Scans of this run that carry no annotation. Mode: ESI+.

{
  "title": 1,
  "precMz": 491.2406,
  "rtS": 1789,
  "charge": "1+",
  "masses": [392.4176, 433.3896, 449.3293, 456.4137, 460.2902, 473.2935, 486.3056, 487.3071, 488.3366, 489.2422],
  "heights": [39, 25, 32, 24, 33, 170, 37, 46, 90, 1000]
}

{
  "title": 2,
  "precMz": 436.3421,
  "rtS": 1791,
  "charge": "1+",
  "masses": [98.9842, 104.8714, 115.0576, 125.0000, 149.0232, 151.9360, 184.0728, 202.0098, 207.9727, 266.3170, 271.9610, 342.4128],
  "heights": [1000, 77, 74, 306, 505, 68, 344, 80, 82, 83, 71, 65]
}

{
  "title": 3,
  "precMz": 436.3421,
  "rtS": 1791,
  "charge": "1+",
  "masses": [184.0599, 212.9197, 215.1729, 321.2301, 322.8780, 324.8513, 338.2296, 346.2060, 375.2739, 391.2889, 393.2121, 418.5064, 419.3987, 436.3376],
  "heights": [28, 22, 22, 24, 241, 290, 24, 21, 21, 1000, 23, 144, 48, 802]
}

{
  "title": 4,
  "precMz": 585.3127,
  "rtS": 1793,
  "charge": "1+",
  "masses": [285.2953, 295.1841, 300.8033, 311.3506, 315.0922, 357.3122, 367.2588, 371.2776, 379.3507, 401.1441, 402.2909, 413.3603, 436.4409, 439.4373, 441.3054, 451.2782, 461.4757, 462.4687, 487.2336, 513.1882, 515.5461, 525.3123, 527.4474, 531.3987, 535.4036, 541.3205, 542.4725, 549.6560, 552.2715, 558.3185, 566.5243, 567.4578, 568.5247, 575.9620, 576.9871, 582.0947],
  "heights": [71, 40, 63, 105, 53, 32, 59, 46, 32, 50, 70, 61, 51, 193, 84, 33, 1000, 58, 43, 30, 47, 162, 113, 39, 32, 67, 38, 51, 34, 32, 299, 534, 127, 48, 58, 37]
}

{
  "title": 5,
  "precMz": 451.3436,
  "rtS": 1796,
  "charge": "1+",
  "masses": [119.1251, 141.1591, 161.1013, 209.2642, 233.1551, 245.0343, 302.3093, 307.3110, 315.1520, 319.2552, 331.3678, 333.2919, 334.1824, 341.3446, 351.0723, 354.1849, 363.2825, 373.0732, 377.3425, 391.2454, 392.2420, 393.1546, 395.2896, 396.6974, 405.4327, 407.1668, 410.3599, 413.2978, 419.2200, 420.2831, 423.5202, 433.3282, 434.4313, 436.3498, 443.2581, 448.2532],
  "heights": [115, 55, 51, 55, 55, 220, 64, 52, 89, 79, 47, 406, 238, 65, 67, 60, 50, 65, 72, 185, 111, 77, 338, 87, 80, 130, 87, 78, 61, 116, 187, 1000, 151, 63, 82, 53]
}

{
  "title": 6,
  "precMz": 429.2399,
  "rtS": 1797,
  "masses": [98.9842, 149.0443, 208.9528, 318.9217, 341.0177, 359.0282, 370.9633, 371.9574],
  "heights": [1000, 35, 491, 78, 86, 125, 43, 36]
}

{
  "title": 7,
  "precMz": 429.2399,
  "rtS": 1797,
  "masses": [208.8541, 309.2615, 318.9051, 319.8481, 340.9996, 369.2226, 370.8910, 397.3306, 401.7902, 411.2037, 412.2561],
  "heights": [94, 36, 1000, 22, 224, 25, 34, 21, 30, 225, 21]
}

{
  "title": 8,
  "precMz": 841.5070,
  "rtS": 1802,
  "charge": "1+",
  "masses": [183.9440, 207.9361, 457.2063, 482.3789, 483.3979, 508.4586, 557.2145, 581.6135, 621.5887, 622.3890, 623.3779, 632.5038, 634.6760, 647.4269, 656.7814, 658.5990, 664.4127, 682.7148, 700.4849, 743.6036, 754.5793, 756.4762, 757.3560, 781.6635, 782.5874, 783.5089, 785.4191, 793.4980, 797.8105, 799.5699, 805.0903, 805.7423, 809.7177, 823.6256, 824.5557, 833.1793],
  "heights": [155, 41, 22, 36, 37, 52, 61, 162, 30, 23, 33, 30, 40, 26, 54, 35, 33, 24, 55, 35, 52, 91, 26, 53, 661, 49, 76, 23, 85, 34, 47, 90, 25, 1000, 54, 23]
}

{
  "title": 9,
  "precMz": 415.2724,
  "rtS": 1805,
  "masses": [171.0052, 172.0086, 189.0157, 190.0192, 191.0207, 301.1412, 302.1447, 303.1471, 415.2724],
  "heights": [118, 76, 275, 194, 53, 386, 874, 366, 1000]
}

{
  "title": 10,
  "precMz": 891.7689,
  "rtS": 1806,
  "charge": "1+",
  "masses": [184.0731, 185.0774, 285.9764, 348.9637, 472.6865, 491.2441, 659.9171, 688.0785, 708.5238, 804.5565, 832.5073, 835.5112],
  "heights": [1000, 112, 52, 44, 50, 71, 47, 59, 218, 244, 80, 44]
}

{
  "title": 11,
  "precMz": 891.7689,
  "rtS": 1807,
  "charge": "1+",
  "masses": [184.0757, 491.3387, 522.4778, 551.2836, 592.6727, 606.1284, 607.3007, 627.3707, 637.4618, 652.4644, 663.4055, 687.5734, 692.6552, 706.6375, 711.4760, 713.3256, 732.4296, 749.5696, 767.4849, 785.6511, 789.5752, 793.5092, 803.5992, 804.7031, 805.7141, 806.5652, 818.3291, 829.6443, 831.5913, 832.6343, 833.6752, 846.0050, 852.8157, 855.6129, 873.8037, 874.7026],
  "heights": [47, 188, 93, 52, 77, 59, 384, 81, 54, 49, 61, 61, 51, 146, 46, 46, 49, 96, 50, 60, 109, 78, 108, 783, 93, 145, 103, 82, 253, 1000, 313, 120, 93, 157, 961, 138]
}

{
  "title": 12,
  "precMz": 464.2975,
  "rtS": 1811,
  "masses": [122.9803, 123.9753, 137.0017, 138.9991, 140.9911, 162.0083, 164.0069, 165.0020, 171.1379, 178.0269, 180.0256, 181.0334],
  "heights": [68, 27, 23, 333, 89, 57, 791, 180, 70, 43, 1000, 461]
}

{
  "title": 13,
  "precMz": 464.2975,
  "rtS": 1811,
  "masses": [122.9284, 123.9582, 137.0641, 138.8935, 161.0356, 162.0205, 163.9508, 165.0270, 171.1061, 178.0407, 179.0930, 179.9581, 180.9831, 293.3679, 330.3119, 341.1184, 367.3058, 386.2124, 391.2955, 404.2521, 405.3246, 406.3003, 420.1053, 421.2240, 422.3506, 445.3767, 446.3840, 447.3170],
  "heights": [36, 34, 30, 185, 23, 37, 412, 35, 89, 106, 60, 1000, 88, 21, 21, 21, 32, 68, 66, 112, 88, 125, 47, 22, 88, 55, 237, 226]
}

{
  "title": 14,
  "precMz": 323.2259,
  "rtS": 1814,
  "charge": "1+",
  "masses": [134.9607, 137.1551, 165.1053, 177.1244, 191.1621, 207.2567, 208.9435, 210.9867, 213.0993, 219.0975, 239.2421, 263.1886, 264.2394, 265.0361, 279.1588, 287.3017, 305.1885, 306.1879, 323.2233],
  "heights": [18, 23, 7, 16, 9, 6, 20, 42, 14, 18, 6, 35, 13, 13, 11, 6, 148, 11, 1000]
}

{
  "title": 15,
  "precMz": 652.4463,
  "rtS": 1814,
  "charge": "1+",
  "masses": [133.0859, 184.0733, 184.9631, 198.9790, 212.9934, 227.0093, 241.0263, 329.2422, 367.1663, 369.1825, 385.2918],
  "heights": [60, 258, 193, 55, 23, 30, 36, 51, 32, 1000, 21]
}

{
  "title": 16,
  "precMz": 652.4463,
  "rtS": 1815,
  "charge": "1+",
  "masses": [184.0719, 184.9461, 213.0121, 227.0027, 241.0739, 255.1058, 269.0771, 283.0873, 311.1553, 329.2616, 339.3144, 353.2455, 367.1512, 369.2464, 370.2278, 384.1590, 451.3855, 494.1908, 511.5598, 537.3698, 541.0035, 547.5528, 548.7819, 552.2736, 559.5406, 589.7830, 591.0154, 596.3467, 609.3441, 615.3289, 619.4134, 620.4191, 633.9535, 635.0424, 635.7654, 652.4460],
  "heights": [78, 78, 51, 45, 56, 118, 56, 48, 96, 52, 38, 56, 85, 423, 46, 30, 40, 57, 41, 49, 50, 115, 88, 30, 64, 45, 60, 64, 108, 42, 42, 59, 79, 396, 93, 1000]
}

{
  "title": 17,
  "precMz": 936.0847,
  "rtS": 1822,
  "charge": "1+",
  "masses": [507.2578, 525.6063, 567.2460, 589.6107, 625.6771, 650.4426, 653.2735, 675.6323, 732.6254, 743.5651, 750.4535, 754.8760, 802.6257, 834.2358, 849.5881, 850.5916, 851.5341, 852.3927, 853.4728, 854.5240, 857.6576, 873.6083, 875.0333, 875.6414, 876.5387, 879.5741, 891.6793, 893.4237, 899.7466, 900.8010, 904.6565, 917.7234, 918.9789, 919.8873, 922.2031, 931.5282],
  "heights": [39, 36, 41, 72, 27, 35, 64, 53, 46, 36, 36, 37, 27, 47, 72, 116, 45, 39, 30, 28, 54, 60, 56, 121, 45, 28, 79, 64, 49, 80, 34, 263, 1000, 57, 35, 61]
}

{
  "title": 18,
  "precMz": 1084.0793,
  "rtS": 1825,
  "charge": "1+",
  "masses": [489.4345, 502.0784, 575.2998, 602.9991, 603.7001, 634.3845, 689.4429, 730.4185, 761.5510, 799.6064, 803.0073, 823.7710, 852.5680, 922.6306, 927.5890, 991.2461, 1025.5135, 1036.5973, 1038.0575, 1039.8163, 1040.5966, 1046.7200, 1047.8765, 1048.4897, 1065.2936, 1067.1042, 1069.2400, 1070.8937, 1072.3895, 1074.7266],
  "heights": [82, 25, 27, 1000, 42, 69, 106, 51, 59, 83, 121, 73, 37, 190, 30, 92, 42, 25, 78, 77, 77, 79, 110, 28, 34, 633, 113, 63, 45, 42]
}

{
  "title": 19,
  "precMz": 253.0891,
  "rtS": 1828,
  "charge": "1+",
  "masses": [59.0824, 99.0907, 121.0525, 133.0177, 151.0922, 153.1150, 168.9721, 174.9975, 177.0040, 193.0680, 194.9576, 195.9240, 197.1713, 207.2011, 210.1953, 210.9955, 211.9369, 217.0660, 235.1635, 236.0740],
  "heights": [79, 34, 33, 29, 62, 29, 59, 101, 79, 319, 352, 72, 99, 145, 36, 776, 32, 91, 1000, 38]
}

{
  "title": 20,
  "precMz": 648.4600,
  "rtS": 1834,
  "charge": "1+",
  "masses": [166.1691, 183.9731, 515.2106, 586.4875, 592.3281, 603.5449, 604.2509, 605.4813, 630.4702, 631.5187],
  "heights": [30, 1000, 25, 27, 31, 20, 36, 26, 88, 36]
}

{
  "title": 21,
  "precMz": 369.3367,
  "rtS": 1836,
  "masses": [85.0672, 135.0347, 147.0411, 149.1457, 161.0804, 165.1294, 175.1576, 187.1713, 189.2119, 215.0875, 217.1754, 229.2108, 231.1385, 233.2114, 239.0928, 243.2766, 257.2361, 267.2640, 271.1785, 273.1904, 281.0464, 282.0528, 285.2910, 287.1271, 295.1775, 299.0406, 308.2758, 309.1322, 313.1769, 327.0551, 328.0622, 333.1889, 337.1161, 339.3738, 351.3283, 352.1932],
  "heights": [412, 74, 116, 34, 92, 35, 62, 43, 73, 63, 29, 59, 40, 173, 61, 113, 109, 409, 38, 121, 581, 28, 160, 134, 82, 51, 33, 120, 125, 1000, 52, 28, 30, 243, 516, 67]
}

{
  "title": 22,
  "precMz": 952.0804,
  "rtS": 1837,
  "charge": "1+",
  "masses": [339.2555, 533.3807, 549.2103, 583.3336, 584.5055, 585.6030, 595.3763, 599.2490, 600.1040, 613.2477, 614.3864, 667.1213, 668.4305, 687.4601, 691.5883, 692.4810, 736.3721, 746.7220, 808.4442, 832.7002, 864.5696, 865.5131, 866.5951, 867.5765, 871.4496, 888.3586, 889.8051, 892.4197, 893.6924, 894.3821, 897.7618, 908.3817, 915.5402, 933.5787, 934.9507, 937.4724],
  "heights": [115, 54, 116, 42, 50, 51, 188, 48, 72, 1000, 107, 54, 65, 153, 175, 44, 43, 61, 46, 55, 65, 107, 119, 114, 41, 60, 77, 88, 174, 66, 46, 109, 77, 294, 775, 48]
}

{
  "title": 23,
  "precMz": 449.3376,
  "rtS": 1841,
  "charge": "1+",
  "masses": [111.1422, 225.1612, 237.1871, 242.9961, 269.1207, 289.9758, 291.2362, 293.0870, 295.1133, 307.0934, 321.0386, 335.7585, 337.1596, 346.7411, 363.8490, 364.8226, 371.3680, 372.8635, 375.3347, 389.2734, 390.1458, 391.3528, 392.1365, 393.2010, 400.9890, 403.4799, 405.3041, 406.0857, 413.2729, 417.1756, 421.4366, 422.0653, 430.7309, 431.4446, 432.2222, 433.1432],
  "heights": [67, 60, 80, 180, 73, 200, 135, 73, 70, 73, 57, 57, 77, 117, 76, 145, 70, 102, 173, 772, 231, 105, 100, 84, 68, 79, 62, 75, 301, 247, 80, 113, 215, 1000, 277, 140]
}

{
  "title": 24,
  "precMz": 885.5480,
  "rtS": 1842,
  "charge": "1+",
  "masses": [106.8773, 171.1172, 184.0731, 185.0766, 257.2273, 267.2117, 283.0176, 285.2214, 286.9901, 303.1498, 336.0065, 341.2479, 341.3064, 609.0046, 621.4695, 625.5196, 702.5383, 826.5226],
  "heights": [26, 24, 745, 53, 28, 32, 36, 75, 1000, 20, 21, 113, 117, 21, 86, 51, 53, 32]
}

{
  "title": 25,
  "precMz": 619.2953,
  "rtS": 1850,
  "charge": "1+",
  "masses": [361.1635, 417.3137, 473.4266, 507.2125, 533.3002, 563.2648, 589.3347],
  "heights": [90, 79, 67, 142, 35, 664, 1000]
}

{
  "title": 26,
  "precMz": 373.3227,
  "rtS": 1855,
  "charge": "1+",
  "masses": [129.0615, 131.0494, 147.0833, 148.0640, 149.0665, 163.1395, 187.1938, 198.8828, 227.1483, 233.1982, 239.0639, 241.1826, 242.2241, 243.2427, 259.1430, 260.1937, 261.2434, 263.0148, 269.1735, 283.0126, 284.1973, 285.1269, 291.3412, 311.3629, 312.3701, 313.2124, 314.9604, 317.2915, 327.1770, 328.9803, 331.0455, 338.2244, 341.2177, 355.2462, 356.0764, 357.1730],
  "heights": [158, 82, 182, 96, 62, 36, 439, 35, 62, 33, 51, 49, 278, 138, 238, 682, 1000, 55, 43, 36, 109, 94, 33, 80, 36, 86, 142, 48, 41, 49, 114, 44, 39, 296, 136, 65]
}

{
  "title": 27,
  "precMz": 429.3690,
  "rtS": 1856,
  "masses": [98.9842, 149.0449, 208.9529, 209.9549, 318.9213, 341.0176, 359.0274, 370.9623, 371.9594],
  "heights": [1000, 44, 576, 21, 95, 96, 138, 57, 40]
}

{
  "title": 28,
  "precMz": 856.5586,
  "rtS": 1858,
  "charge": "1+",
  "masses": [184.0320, 390.3447, 419.5147, 420.3262, 508.5430, 558.2362, 566.3752, 572.2333, 586.5966, 616.2433, 620.4786, 638.4122, 648.3812, 658.6049, 668.3827, 671.6399, 674.0111, 678.5505, 700.9124, 713.6844, 747.6296, 756.4470, 769.5659, 770.4380, 771.4518, 796.6335, 797.5370, 799.3767, 800.5276, 810.7898, 813.7607, 820.5688, 838.6213, 839.5410, 847.8677, 851.3126],
  "heights": [475, 75, 51, 82, 95, 89, 54, 59, 54, 48, 68, 253, 69, 67, 98, 160, 102, 48, 53, 59, 49, 60, 588, 62, 763, 48, 287, 64, 70, 49, 219, 169, 1000, 147, 86, 49]
}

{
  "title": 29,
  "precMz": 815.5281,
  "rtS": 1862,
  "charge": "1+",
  "masses": [184.0567, 219.1332, 388.3174, 425.3673, 431.2155, 477.2996, 479.3342, 481.2177, 505.2681, 516.5258, 531.0830, 533.2566, 556.3802, 558.3746, 612.4302, 618.5801, 637.2911, 643.6998, 648.9229, 660.6232, 674.6025, 698.7709, 716.5012, 717.7080, 721.2085, 730.5338, 755.8668, 756.6437, 759.5856, 771.5077, 779.6252, 783.5924, 796.3674, 797.6348, 798.7068, 801.0583],
  "heights": [292, 49, 37, 38, 147, 65, 61, 95, 1000, 56, 37, 49, 51, 51, 49, 55, 53, 80, 97, 85, 42, 123, 131, 170, 49, 121, 87, 109, 42, 103, 147, 52, 37, 533, 123, 47]
}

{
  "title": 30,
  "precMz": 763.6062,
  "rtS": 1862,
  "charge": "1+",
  "masses": [140.8789, 184.0732, 184.7840, 185.0772, 186.0775, 263.9608, 311.3403, 327.1815, 514.1352, 596.1874, 600.9783, 665.4538],
  "heights": [32, 1000, 27, 236, 125, 29, 30, 40, 32, 38, 37, 225]
}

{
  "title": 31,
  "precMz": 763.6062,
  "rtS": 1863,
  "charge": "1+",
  "masses": [184.0380, 393.3263, 413.2628, 435.2790, 459.4034, 546.2915, 577.5551, 578.6978, 594.6648, 602.5060, 620.9370, 621.8284, 622.5376, 623.4506, 644.2860, 665.5691, 666.4844, 675.4827, 676.6718, 678.0476, 679.1581, 682.6158, 689.4277, 702.6630, 703.5723, 704.4933, 707.5194, 719.5352, 720.5573, 721.5291, 727.7709, 741.2855, 745.5100, 746.5760, 747.4865, 754.7871],
  "heights": [172, 1000, 39, 73, 42, 135, 157, 717, 54, 47, 44, 92, 240, 58, 42, 804, 72, 76, 43, 109, 58, 62, 47, 54, 122, 100, 141, 64, 77, 71, 97, 56, 517, 291, 52, 63]
}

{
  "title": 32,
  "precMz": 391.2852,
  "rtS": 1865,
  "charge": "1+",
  "masses": [113.0839, 148.9519, 166.9769, 233.1529, 261.0703, 279.1338, 289.2062],
  "heights": [301, 936, 186, 35, 294, 1000, 28]
}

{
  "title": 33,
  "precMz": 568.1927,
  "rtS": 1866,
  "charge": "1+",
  "masses": [371.0757, 507.4339, 508.3340, 510.4571, 512.9870, 519.1935, 524.1827, 549.5746, 550.6124, 551.3823, 559.9338],
  "heights": [409, 29, 28, 25, 25, 1000, 28, 62, 113, 94, 35]
}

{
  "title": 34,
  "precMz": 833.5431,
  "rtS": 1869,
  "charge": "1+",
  "masses": [184.0819, 592.3118, 648.2789, 704.2686, 746.6011, 777.4919, 789.6479, 815.6689],
  "heights": [20, 823, 1000, 348, 44, 21, 33, 58]
}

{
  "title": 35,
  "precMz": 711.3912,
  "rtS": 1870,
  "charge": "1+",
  "masses": [184.0210, 275.2544, 329.0577, 365.1661, 371.1987, 388.0093, 426.4356, 484.4293, 493.8213, 509.3347, 519.8159, 529.1766, 563.0237, 565.6201, 570.2340, 586.5200, 587.6180, 591.7181, 609.3755, 626.3595, 627.3149, 644.2883, 648.0675, 649.1646, 651.3732, 652.2588, 653.2672, 654.5966, 655.3525, 656.4608, 659.6145, 666.0146, 667.3799, 680.0315, 693.4723, 694.4980],
  "heights": [120, 157, 125, 146, 135, 122, 119, 245, 157, 127, 168, 182, 150, 209, 306, 124, 547, 114, 172, 205, 263, 133, 567, 247, 485, 509, 191, 181, 131, 146, 164, 296, 195, 293, 1000, 394]
}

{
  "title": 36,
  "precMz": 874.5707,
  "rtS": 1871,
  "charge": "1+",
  "masses": [184.1183, 284.1555, 408.0490, 475.2733, 522.3993, 538.1969, 556.6083, 564.0540, 590.2639, 606.6179, 614.7772, 617.7181, 648.5842, 657.5807, 661.5179, 689.6667, 691.8345, 767.4086, 776.6199, 786.7968, 787.5803, 788.6782, 789.7098, 804.3979, 811.5966, 815.4281, 818.4248, 820.7190, 824.4491, 830.9170, 838.4432, 839.3436, 854.8329, 856.6777, 857.5685, 874.5820],
  "heights": [95, 46, 71, 50, 70, 45, 60, 102, 210, 58, 43, 70, 49, 46, 50, 1000, 69, 84, 47, 59, 273, 59, 76, 57, 78, 240, 80, 47, 73, 46, 193, 72, 54, 927, 111, 636]
}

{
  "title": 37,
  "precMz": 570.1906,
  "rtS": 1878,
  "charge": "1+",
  "masses": [282.9992, 311.2879, 371.0724, 372.0280, 373.1071, 483.2428, 486.2418, 507.5240, 509.3630, 510.3488, 512.2573, 520.1475, 521.1160, 527.4016, 551.4130, 552.3214, 553.3849, 561.8195],
  "heights": [24, 20, 218, 75, 285, 30, 25, 24, 146, 44, 23, 54, 1000, 32, 43, 104, 200, 43]
}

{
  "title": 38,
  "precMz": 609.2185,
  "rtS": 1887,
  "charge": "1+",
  "masses": [183.9808, 266.1975, 308.2489, 313.2812, 337.1950, 339.2975, 353.1652, 363.2752, 374.9605, 377.1425, 384.0720, 384.9588, 393.3221, 403.1682, 411.1869, 477.4444, 497.2779, 505.4853, 511.9882, 522.6307, 524.0518, 533.5972, 534.7885, 537.0181, 540.8597, 547.5031, 549.6463, 551.3666, 553.1899, 563.4755, 565.2112, 566.4381, 568.1983, 581.6817, 591.0079, 592.0724],
  "heights": [179, 172, 92, 99, 172, 83, 104, 88, 166, 115, 102, 88, 58, 118, 65, 149, 80, 67, 62, 89, 438, 59, 339, 182, 136, 87, 588, 337, 200, 132, 521, 219, 73, 266, 1000, 793]
}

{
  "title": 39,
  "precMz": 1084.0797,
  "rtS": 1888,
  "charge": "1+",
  "masses": [250.2097, 575.1156, 603.1523, 651.6207, 698.4432, 808.5543, 810.2629, 830.3154, 908.1042, 936.2814, 994.5326, 995.6423, 1000.3431, 1001.3649, 1012.8766, 1025.7473, 1040.3864, 1048.4517, 1057.8826, 1066.1534, 1067.0641, 1081.2422],
  "heights": [25, 127, 1000, 50, 85, 80, 76, 51, 64, 39, 69, 57, 25, 37, 46, 69, 71, 42, 48, 318, 359, 73]
}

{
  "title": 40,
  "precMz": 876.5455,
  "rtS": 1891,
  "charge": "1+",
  "masses": [429.5183, 482.1003, 492.2105, 510.5244, 520.4220, 536.7965, 594.3631, 658.3547, 665.7472, 688.3339, 691.7714, 704.5626, 707.0549, 720.7806, 740.6475, 755.5981, 758.7034, 764.7601, 773.5652, 774.2784, 778.2172, 789.4307, 791.5784, 792.2634, 816.5111, 817.5145, 819.0031, 826.7600, 832.4336, 833.6869, 840.6624, 844.7325, 848.7148, 856.3416, 858.7415, 859.6165],
  "heights": [80, 102, 96, 96, 116, 126, 142, 87, 95, 103, 538, 149, 81, 93, 95, 98, 156, 80, 102, 80, 120, 331, 131, 104, 105, 723, 88, 135, 207, 217, 188, 109, 111, 95, 1000, 141]
}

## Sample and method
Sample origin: Homo sapiens
Instrument: LTQ Orbitrap Velos
Preparation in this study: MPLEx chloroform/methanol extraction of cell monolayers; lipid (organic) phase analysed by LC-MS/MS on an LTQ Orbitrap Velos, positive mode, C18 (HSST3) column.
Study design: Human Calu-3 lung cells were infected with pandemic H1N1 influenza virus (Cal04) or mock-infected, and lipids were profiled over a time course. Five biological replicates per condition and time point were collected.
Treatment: mock infection
Strain: Calu-3
Material: cultured lung cells, lipid extract
Extract: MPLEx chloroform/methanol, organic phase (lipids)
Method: lipidomics LC-MS/MS, positive mode, C18 column, LTQ Orbitrap Velos
Time: 7 h
Data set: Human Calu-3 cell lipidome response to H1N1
